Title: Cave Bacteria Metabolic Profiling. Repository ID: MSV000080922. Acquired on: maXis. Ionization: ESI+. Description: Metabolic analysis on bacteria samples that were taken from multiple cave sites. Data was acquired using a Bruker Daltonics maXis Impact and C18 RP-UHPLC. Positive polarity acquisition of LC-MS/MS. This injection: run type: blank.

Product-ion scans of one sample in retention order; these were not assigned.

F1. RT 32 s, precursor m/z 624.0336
#m/z;Relative intensity (%)
269.9372;3
393.9705;5
455.9858;3
475.9931;3
477.9869;6
540.0062;13
541.0096;2
558.0155;5
622.0283;100
624.0338;3

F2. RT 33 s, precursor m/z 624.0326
#m/z;Relative intensity (%)
351.9565;2
393.9707;4
413.9767;4
415.9703;2
455.9875;2
475.9911;4
477.9881;7
540.0042;14
541.0086;2
558.0156;5
622.0291;100
624.0327;3

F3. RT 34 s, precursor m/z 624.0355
#m/z;Relative intensity (%)
289.9427;2
393.9701;3
413.9748;3
415.9719;3
455.9845;3
475.9928;5
477.9895;7
540.0042;15
541.0037;2
558.0148;7
622.0288;100
624.0326;3

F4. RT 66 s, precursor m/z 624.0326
#m/z;Relative intensity (%)
331.9540;2
373.9666;2
393.9692;5
413.9788;2
415.9730;2
455.9843;2
475.9914;4
477.9897;6
540.0060;15
558.0159;5
622.0296;100
624.0331;3

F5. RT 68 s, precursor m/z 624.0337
#m/z;Relative intensity (%)
331.9524;3
393.9709;5
413.9766;2
415.9727;2
455.9867;4
475.9943;3
477.9893;5
540.0055;17
558.0183;4
622.0291;100
624.0332;3

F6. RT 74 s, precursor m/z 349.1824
#m/z;Relative intensity (%)
110.0663;6
159.0760;5
160.0351;7
173.0828;6
176.1165;6
216.8917;6
280.0937;6
283.0255;5
290.9116;5
303.1827;11
305.1241;5
306.2014;5
334.1624;6
349.1829;100

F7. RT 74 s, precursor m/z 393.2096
#m/z;Relative intensity (%)
119.0906;2
149.0224;14
150.0253;3
171.1010;2
174.1200;2
187.0618;2
212.0419;2
223.1037;2
229.0754;3
255.1078;2
329.1769;2
373.2651;2
375.2704;2
393.2098;100

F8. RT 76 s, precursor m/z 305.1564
#m/z;Relative intensity (%)
122.9920;5
130.9584;5
144.0308;7
174.9024;7
192.0353;5
192.0767;5
195.1135;5
195.1385;5
195.8889;6
222.8127;6
229.0151;5
233.9051;6
280.8958;5
305.1563;100

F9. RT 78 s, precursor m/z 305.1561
#m/z;Relative intensity (%)
121.0151;12
136.0455;11
144.0856;11
162.0050;11
169.0969;10
179.9409;10
192.1428;11
221.1040;12
225.0765;11
259.2485;11
264.0652;11
276.0595;10
289.1237;16
305.1549;100

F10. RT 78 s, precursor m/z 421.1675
#m/z;Relative intensity (%)
149.0202;13
185.0321;8
233.0793;8
295.1910;13
305.1555;13
323.2750;8
331.2151;10
346.1833;10
351.0452;8
363.1612;91
364.1661;21
393.2423;10
405.1749;13
421.1672;100

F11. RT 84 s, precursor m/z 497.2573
#m/z;Relative intensity (%)
172.0965;6
186.1129;3
187.1146;1
233.0668;2
251.0813;2
254.1011;2
268.1157;2
409.1755;1
453.1998;8
479.2472;58
480.2485;16
481.2516;3
495.2397;4
497.2556;100

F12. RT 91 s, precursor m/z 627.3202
#m/z;Relative intensity (%)
172.0927;1
186.1086;1
199.1424;1
343.1389;1
525.2840;1
569.3143;10
569.4045;1
570.3146;2
571.3205;1
611.3238;1
612.3350;1
624.0344;1
625.2991;1
627.3196;100

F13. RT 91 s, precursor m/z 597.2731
#m/z;Relative intensity (%)
125.1063;1
172.0948;3
186.1084;3
199.1412;5
245.0723;2
481.2587;2
482.2542;1
525.2968;2
539.2660;17
540.2706;4
540.5421;1
541.2738;2
581.2789;2
597.2719;100

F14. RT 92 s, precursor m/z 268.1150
#m/z;Relative intensity (%)
100.9896;18
101.0585;79
105.0310;27
130.0888;13
145.0175;13
147.0476;12
172.0973;54
186.1118;100
187.1177;26
201.0612;16
207.0582;13
229.0732;18
245.0670;33
261.1051;15

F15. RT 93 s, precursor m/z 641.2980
#m/z;Relative intensity (%)
104.0570;3
158.0847;2
172.0921;3
186.1137;3
198.0427;2
203.0958;2
360.6633;3
415.1911;2
525.2908;3
570.3359;2
583.2938;11
584.2892;5
609.2135;2
641.2980;100

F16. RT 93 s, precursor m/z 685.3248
#m/z;Relative intensity (%)
103.0375;4
131.0881;3
143.0877;2
172.0959;3
199.1464;2
330.0438;2
451.7167;3
466.7145;2
493.1362;3
530.1112;3
627.3233;11
628.3263;3
655.0704;2
685.3255;100

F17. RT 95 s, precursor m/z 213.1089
#m/z;Relative intensity (%)
100.9676;32
107.0467;58
111.0382;37
115.0558;39
121.0269;45
121.1012;36
125.0618;36
155.9624;35
157.0168;35
158.0972;35
159.1035;37
187.1236;100
194.1069;36
200.0056;38

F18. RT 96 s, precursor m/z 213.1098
#m/z;Relative intensity (%)
98.0410;49
111.0370;100
124.0790;62
127.0168;55
129.0681;49
130.0862;52
149.0648;52
156.0618;55
175.1418;52
182.0886;51
187.1237;74
189.0419;70
192.9594;52
211.0012;52

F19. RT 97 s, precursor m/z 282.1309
#m/z;Relative intensity (%)
101.0581;100
107.0077;13
107.0480;11
120.0492;13
130.0864;11
130.9311;11
136.0432;12
144.0857;11
144.9579;11
186.1107;68
215.0921;22
228.0626;11
235.0619;11
280.2101;18

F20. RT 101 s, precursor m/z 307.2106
#m/z;Relative intensity (%)
104.9816;32
121.0146;70
137.0084;100
138.0078;16
153.0025;42
154.0000;18
155.0173;40
171.0133;36
172.0096;18
173.0166;14
199.1239;15
202.1298;15
239.1098;19
305.2121;14

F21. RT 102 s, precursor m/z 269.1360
#m/z;Relative intensity (%)
105.0339;14
132.9932;15
140.0509;15
155.0019;14
172.0924;20
181.0761;15
197.1179;21
218.1025;15
225.9931;15
229.0710;24
247.0964;15
249.1248;21
254.0201;14
269.1367;100

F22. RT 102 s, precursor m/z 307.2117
#m/z;Relative intensity (%)
118.9981;20
121.0128;100
122.0143;20
123.0110;13
137.0081;58
138.0067;14
153.0034;69
155.0170;29
171.0125;21
171.0465;17
195.1011;12
223.1151;12
224.0714;11
305.1573;13

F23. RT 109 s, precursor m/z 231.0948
#m/z;Relative intensity (%)
106.0557;15
123.0780;18
125.0140;28
127.0952;17
144.0810;15
153.0456;73
167.0483;16
171.0600;41
173.1012;15
195.1376;16
205.0153;13
209.0596;14
215.0557;20
231.0934;100

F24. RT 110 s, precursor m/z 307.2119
#m/z;Relative intensity (%)
104.9812;12
118.9978;15
121.0127;91
123.0088;10
137.0083;100
138.0081;14
138.9846;11
153.0020;49
154.0015;10
155.0173;32
171.0135;61
205.1069;10
223.1196;16
239.1124;12

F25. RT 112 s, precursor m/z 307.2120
#m/z;Relative intensity (%)
104.9815;14
118.9977;18
121.0127;100
122.0111;10
122.9911;13
137.0085;84
138.0077;10
139.0039;13
153.0028;42
155.0186;22
171.0128;49
172.0133;7
205.1062;8
223.1171;9

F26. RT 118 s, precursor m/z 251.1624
#m/z;Relative intensity (%)
105.0721;18
125.0575;11
134.1050;12
147.0803;12
149.0942;15
151.1099;15
153.0224;14
163.1120;15
165.0657;16
181.1216;16
191.0589;12
191.1540;11
249.2240;100
249.2744;11

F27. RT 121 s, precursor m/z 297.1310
#m/z;Relative intensity (%)
107.0838;13
134.1049;10
137.0932;14
145.0992;12
161.0618;16
161.1334;16
177.0912;13
197.0648;14
201.0415;12
217.0703;11
219.1752;15
273.2266;10
295.1616;14
297.1302;100

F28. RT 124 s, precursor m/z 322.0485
#m/z;Relative intensity (%)
186.0088;10
201.0177;13
215.0342;13
227.9846;21
229.9993;16
245.9947;28
248.0086;16
260.0107;62
278.0218;82
290.0224;73
291.0292;10
308.0323;100
309.0327;9
322.0481;70

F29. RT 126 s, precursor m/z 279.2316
#m/z;Relative intensity (%)
99.0454;16
123.0449;14
127.0145;14
133.1015;12
137.0955;14
142.0789;12
144.0880;12
149.0225;100
159.0794;15
165.1259;19
191.1445;24
193.1238;12
219.0584;17
277.2535;77

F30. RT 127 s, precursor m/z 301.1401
#m/z;Relative intensity (%)
106.0880;57
109.0997;100
114.0919;55
121.0997;41
142.0765;42
147.1126;47
149.0938;50
169.1047;42
173.1337;51
183.1133;45
188.0795;40
284.2912;99
285.3001;58
299.2369;44

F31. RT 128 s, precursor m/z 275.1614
#m/z;Relative intensity (%)
96.0897;40
118.0711;51
145.1006;61
149.0944;44
188.0872;42
190.1066;39
201.1290;42
211.1659;46
218.1776;47
229.1627;40
231.1840;42
242.9070;38
261.1469;43
275.1653;100

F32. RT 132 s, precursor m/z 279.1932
#m/z;Relative intensity (%)
119.0842;11
121.0284;13
121.0983;11
133.1008;13
135.1172;12
145.1000;12
149.0227;100
149.0940;11
150.0238;10
163.1051;11
173.1292;10
277.1770;16
277.2514;45
279.1949;13

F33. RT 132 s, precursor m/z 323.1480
#m/z;Relative intensity (%)
153.9833;2
201.0191;3
215.0360;2
227.9842;4
230.0003;4
245.9953;5
248.0130;4
251.1262;30
252.1286;5
260.0107;18
278.0221;16
290.0218;18
308.0322;18
323.1474;100

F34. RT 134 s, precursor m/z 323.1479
#m/z;Relative intensity (%)
201.0164;4
215.0336;5
227.9834;3
229.9994;4
245.9956;9
248.0104;6
251.1247;47
252.1311;4
260.0113;15
278.0213;24
290.0218;18
308.0322;24
308.0708;3
323.1467;100

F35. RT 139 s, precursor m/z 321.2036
#m/z;Relative intensity (%)
183.0076;9
186.0101;9
215.0336;24
227.9858;18
230.0004;14
245.9952;24
248.0119;14
260.0111;60
278.0219;86
278.0578;9
290.0208;61
308.0317;100
309.0340;11
321.2054;9

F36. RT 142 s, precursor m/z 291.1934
#m/z;Relative intensity (%)
109.1016;15
133.0996;15
137.1344;14
141.0246;12
149.0236;12
151.1097;18
157.1026;19
163.0781;13
175.1086;12
213.1289;19
275.1160;17
275.1999;16
289.2190;13
291.1920;100

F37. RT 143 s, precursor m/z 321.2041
#m/z;Relative intensity (%)
215.0345;11
216.0150;10
227.9846;20
230.0007;11
230.9855;8
245.9958;30
248.0100;8
260.0106;67
261.0078;9
278.0207;100
290.0229;54
308.0317;91
309.0340;11
321.2021;12

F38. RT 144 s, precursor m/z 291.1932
#m/z;Relative intensity (%)
107.0880;22
119.0872;28
129.0714;34
131.0853;31
133.1036;28
145.1017;38
151.0738;26
151.1080;23
159.1137;25
161.1295;23
177.1681;29
247.0793;24
289.1435;23
291.1936;100

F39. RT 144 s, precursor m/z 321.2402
#m/z;Relative intensity (%)
152.9970;6
186.0086;12
227.9870;17
230.0015;15
230.9869;7
245.9968;27
248.0113;17
260.0126;63
278.0209;63
290.0216;73
291.0261;8
308.0331;100
309.0321;11
321.2390;17

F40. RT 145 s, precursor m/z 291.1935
#m/z;Relative intensity (%)
105.0682;26
119.0495;16
121.0996;25
131.0818;28
135.1160;17
145.0634;15
147.1176;16
157.1024;27
159.1132;16
177.1610;22
187.1103;14
206.1612;16
289.1764;15
291.1945;100

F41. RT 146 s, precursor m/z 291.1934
#m/z;Relative intensity (%)
103.0578;17
105.0689;33
109.0968;28
117.0681;26
121.0641;24
123.1156;18
129.0681;17
131.0873;23
143.0843;28
161.1310;18
163.1145;21
174.1070;21
183.1175;20
291.1908;100

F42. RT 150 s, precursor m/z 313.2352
#m/z;Relative intensity (%)
91.0531;3
93.0680;5
107.0834;5
133.1010;4
135.1153;3
147.1134;4
153.1282;3
155.0839;4
161.1322;6
183.1713;3
225.1258;3
235.1475;4
311.1960;5
313.2350;100

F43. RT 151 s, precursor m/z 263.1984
#m/z;Relative intensity (%)
95.0858;9
119.0849;9
121.1005;10
132.0831;8
157.1017;10
168.0769;8
170.0913;8
183.0925;12
184.0990;100
185.1012;27
245.1865;7
248.1199;10
261.1282;7
263.2000;17

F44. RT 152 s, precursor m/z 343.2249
#m/z;Relative intensity (%)
105.0328;16
121.9012;3
135.1125;4
163.0756;21
167.1410;3
173.1341;4
245.1523;3
263.2319;3
279.2245;3
301.2113;3
323.2551;3
341.2084;35
341.2805;3
343.2242;100

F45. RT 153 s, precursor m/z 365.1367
#m/z;Relative intensity (%)
109.1005;5
173.0151;5
191.1414;4
211.1104;6
227.1068;7
229.1232;6
237.1245;4
241.1215;18
243.0999;8
297.1861;19
298.1918;4
325.2107;9
363.2481;21
365.1360;100

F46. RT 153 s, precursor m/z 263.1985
#m/z;Relative intensity (%)
105.0714;17
121.1040;18
135.0829;27
166.0633;23
169.0894;35
172.0802;17
179.0863;17
183.0904;36
184.1000;100
185.1009;57
217.2053;18
219.1166;22
249.1218;22
263.1994;49

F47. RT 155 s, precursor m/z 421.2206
#m/z;Relative intensity (%)
168.8207;7
171.0024;8
195.1736;6
307.2600;6
313.1526;6
321.1435;7
359.1716;6
374.2675;6
375.2509;15
376.2794;6
419.1869;6
419.2732;14
419.3120;9
421.2190;100

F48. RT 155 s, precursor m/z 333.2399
#m/z;Relative intensity (%)
85.0294;11
93.0825;11
147.1154;14
150.0982;15
157.1017;18
161.1336;22
173.1293;16
185.1486;11
219.1725;17
241.1554;11
253.2161;11
271.2086;12
331.2254;45
333.2394;100

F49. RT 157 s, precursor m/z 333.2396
#m/z;Relative intensity (%)
126.0621;9
131.0074;9
135.1164;9
149.0212;11
174.9684;10
182.1075;9
191.1469;10
231.1743;10
257.2332;9
262.1953;9
276.1788;9
289.2124;9
331.2238;34
333.2399;100

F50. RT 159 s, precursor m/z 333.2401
#m/z;Relative intensity (%)
121.0401;9
148.1175;12
173.1319;9
191.1029;10
201.0953;7
203.1426;8
229.1237;11
245.1570;8
272.8780;11
281.2062;7
289.2147;9
290.2071;10
331.2165;14
333.2411;100

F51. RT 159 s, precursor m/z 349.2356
#m/z;Relative intensity (%)
101.0597;14
107.0983;9
117.0680;9
147.0766;9
157.8150;10
162.1343;14
187.1463;12
189.1706;15
239.1417;10
291.1595;10
303.2294;16
347.2163;10
347.2576;83
349.2347;100

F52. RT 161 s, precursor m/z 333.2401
#m/z;Relative intensity (%)
107.0869;9
149.0236;16
149.0595;10
149.0955;9
163.1128;12
177.0483;12
189.1952;8
193.1252;10
217.1565;10
240.1453;9
265.2135;9
289.2125;12
331.2177;11
333.2393;100

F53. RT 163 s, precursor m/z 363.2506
#m/z;Relative intensity (%)
106.0394;11
109.1063;10
167.0998;14
317.2446;41
320.2269;12
321.1992;10
321.2435;13
322.1792;11
323.1927;13
325.2171;17
334.2462;11
361.1991;14
361.2690;49
363.2499;100

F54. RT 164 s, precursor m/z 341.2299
#m/z;Relative intensity (%)
109.1011;10
123.0803;9
123.1145;10
133.1033;9
135.1169;11
167.1441;12
173.1365;11
177.1637;9
179.0809;8
193.1568;9
199.1465;8
229.1207;8
247.2481;9
341.2281;100

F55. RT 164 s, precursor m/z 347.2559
#m/z;Relative intensity (%)
119.0806;7
123.1200;7
133.1014;5
135.1452;5
170.1067;5
173.1365;7
213.1029;5
263.2392;6
269.2232;5
286.9351;5
304.2559;10
345.2013;7
345.2413;22
347.2545;100

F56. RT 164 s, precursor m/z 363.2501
#m/z;Relative intensity (%)
121.0992;13
159.1187;13
279.1931;13
297.1871;16
317.2479;23
319.2442;12
319.2549;12
321.1783;17
323.2003;23
323.2290;12
325.2115;22
361.2352;43
361.2701;80
363.2521;100

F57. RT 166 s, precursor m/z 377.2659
#m/z;Relative intensity (%)
121.1041;16
123.1162;13
133.1010;11
221.1870;10
289.2475;11
308.2504;10
329.2403;22
331.2621;20
332.2623;11
333.2404;21
333.2817;14
335.2022;12
375.2852;100
377.2637;80

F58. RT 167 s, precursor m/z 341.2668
#m/z;Relative intensity (%)
45.9666;3
105.0686;5
109.1001;4
149.0305;3
165.1654;6
215.0281;4
225.8259;3
251.1453;3
307.2599;7
316.2270;3
321.2770;6
339.1955;6
339.2268;4
341.2651;100

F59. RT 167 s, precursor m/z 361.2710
#m/z;Relative intensity (%)
143.0878;7
159.0886;7
163.0747;11
193.1583;7
203.1772;7
303.1046;7
315.2289;8
317.2439;17
319.1854;7
319.2237;9
321.1859;8
359.2135;8
359.2539;18
361.2705;100

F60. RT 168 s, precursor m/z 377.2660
#m/z;Relative intensity (%)
201.0107;8
260.2708;8
303.3110;8
329.2455;17
331.2258;9
331.2574;25
333.2390;9
333.2682;9
336.2516;8
375.2514;36
375.2867;60
375.3385;9
375.3692;9
377.2654;100
